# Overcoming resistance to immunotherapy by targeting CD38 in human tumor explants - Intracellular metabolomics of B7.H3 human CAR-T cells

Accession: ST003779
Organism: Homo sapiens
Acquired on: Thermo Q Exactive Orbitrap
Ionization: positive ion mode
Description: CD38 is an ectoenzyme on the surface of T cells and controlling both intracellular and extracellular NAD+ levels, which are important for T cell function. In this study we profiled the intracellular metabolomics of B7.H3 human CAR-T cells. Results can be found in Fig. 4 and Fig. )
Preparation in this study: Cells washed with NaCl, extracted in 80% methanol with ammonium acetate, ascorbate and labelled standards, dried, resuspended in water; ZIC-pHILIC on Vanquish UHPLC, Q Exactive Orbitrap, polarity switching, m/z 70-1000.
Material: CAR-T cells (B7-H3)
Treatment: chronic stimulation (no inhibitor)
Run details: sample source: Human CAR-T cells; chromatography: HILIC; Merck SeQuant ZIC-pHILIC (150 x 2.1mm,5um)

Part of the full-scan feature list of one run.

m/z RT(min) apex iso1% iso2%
118.079 9.24 7.9e6 - -
170.058 9.24 3.0e6 4 -
275.088 9.24 2.6e6 14 -
239.139 9.24 2.4e6 - -
146.093 9.26 6.9e6 7 -
249.108 9.30 3.9e7 9 1
348.071 9.30 2.7e6 13 -
147.077 9.32 2.7e8 0 1
130.050 9.32 2.3e8 6 1
148.080 9.32 1.5e7 11 1
84.045 9.32 1.1e7 - -
169.059 9.32 4.9e6 6 2
101.071 9.32 3.5e6 - -
171.077 9.36 7.0e6 9 -
664.118 9.38 2.5e6 33 9
123.055 9.41 2.5e6 7 -
126.022 9.43 1.9e7 2 5
133.061 9.49 1.9e7 4 1
155.043 9.51 3.7e6 6 -
90.055 9.51 3.7e6 3 -
114.092 9.55 4.5e6 9 -
274.104 9.55 4.3e6 12 -
144.077 9.57 2.6e6 8 -
104.071 9.59 9.1e6 5 -
263.088 9.61 2.0e7 10 2
118.086 9.63 5.0e6 - -
132.102 9.65 1.6e7 - -
302.099 9.65 4.8e6 12 3
162.076 9.66 3.2e6 6 -
423.112 9.68 1.1e7 - -
106.050 9.78 5.8e6 3 -
110.057 9.80 4.7e6 - -
216.063 9.84 3.1e6 5 -
101.071 9.86 4.1e6 - -
242.077 9.88 2.6e6 10 -
131.053 9.90 2.3e6 - -
308.091 9.92 1.0e7 11 4
262.051 9.92 7.1e6 5 4
311.095 9.92 6.6e6 9 6
176.103 9.92 5.9e6 7 -
